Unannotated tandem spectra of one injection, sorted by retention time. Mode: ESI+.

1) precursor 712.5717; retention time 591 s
s [above 40% of base peak]	239.0551
m [10-40%]	149.0605, 177.0534, 193.0496, 221.0413, 240.0628, 295.1172, 313.1266
w [below 10%]	182.0943, 195.0602, 279.2661, 305.1895, 423.3558, 425.2655

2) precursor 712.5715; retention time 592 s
s [above 40% of base peak]	239.0558
m [10-40%]	149.0585, 177.0532, 193.0506, 195.0628, 221.0443, 240.0568, 241.0641, 257.0649, 295.1185, 313.1257
w [below 10%]	121.1037, 175.1484, 258.0716

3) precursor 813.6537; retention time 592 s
s [above 40% of base peak]	336.1435, 424.2703, 480.3259, 554.4036
m [10-40%]	238.0686, 246.1453, 294.1343, 312.1420, 350.2000, 396.2712, 425.2761, 442.2824, 555.4136, 610.4627

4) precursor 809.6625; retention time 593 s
s [above 40% of base peak]	290.1391, 336.1450, 424.2668
m [10-40%]	244.1351, 246.1455, 247.1531, 316.1210, 318.1328, 337.1465, 350.1965, 392.2047, 442.2782, 480.3357, 554.4011

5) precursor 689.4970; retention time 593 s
s [above 40% of base peak]	577.3688, 689.5011
m [10-40%]	223.0562, 241.0691, 465.2469, 579.3891, 580.3954, 687.5265
w [below 10%]	95.0826, 109.1027, 151.0746, 169.0556, 308.1468, 578.3651

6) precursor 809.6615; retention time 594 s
s [above 40% of base peak]	336.1447
m [10-40%]	244.1301, 246.1516, 274.1447, 290.1375, 292.1589, 316.1241, 318.1321, 334.1248, 337.1487, 392.2017, 410.2238, 424.2716, 554.4047

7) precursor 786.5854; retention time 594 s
s [above 40% of base peak]	786.5823
m [10-40%]	674.4564, 675.4703, 680.5458, 784.5640
w [below 10%]	121.1031, 184.0749, 247.1505, 281.1132, 488.2536, 562.3447, 563.3227, 672.4410, 729.5176

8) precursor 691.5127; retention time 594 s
s [above 40% of base peak]	691.5103
m [10-40%]	579.3838, 580.3868, 689.4913
w [below 10%]	195.0648, 203.1100, 223.0592, 255.2241, 343.2711, 449.2479, 465.2472, 467.2638, 577.3750, 578.3701

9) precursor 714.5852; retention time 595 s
s [above 40% of base peak]	241.0689
m [10-40%]	169.0513, 195.0635, 221.0425, 223.0594, 242.0704
w [below 10%]	151.0765, 179.0693, 197.0812, 222.0443, 239.0521, 257.0656, 297.1289, 425.2640

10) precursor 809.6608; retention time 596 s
s [above 40% of base peak]	290.1393, 336.1434
m [10-40%]	246.1466, 292.1549, 318.1307, 334.1297, 337.1487, 354.1531, 392.2027
w [below 10%]	244.1388, 272.1281, 308.1465, 393.2130, 410.2154

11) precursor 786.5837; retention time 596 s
s [above 40% of base peak]	786.5884
m [10-40%]	784.5784
w [below 10%]	179.1421, 184.0760, 241.0714, 281.1063, 391.2615, 411.2685, 548.4004, 560.3163, 562.3390, 672.4484, 674.4595, 675.4592

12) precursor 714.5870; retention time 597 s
s [above 40% of base peak]	221.0463, 241.0697
m [10-40%]	109.1022, 169.0517, 179.0336, 195.0639, 197.0805, 223.0575, 239.0554, 242.0780, 257.0651, 295.1130, 315.1379, 405.3473

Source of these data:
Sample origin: Atta texana
Mass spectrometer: maXis
Study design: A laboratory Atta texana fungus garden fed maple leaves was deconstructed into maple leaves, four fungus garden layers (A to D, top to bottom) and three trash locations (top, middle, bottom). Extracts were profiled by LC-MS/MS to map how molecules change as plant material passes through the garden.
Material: fungus garden
Setting: fungus garden layer C
Method: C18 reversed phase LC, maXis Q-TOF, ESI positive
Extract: dichloromethane-methanol (2:1)
Project: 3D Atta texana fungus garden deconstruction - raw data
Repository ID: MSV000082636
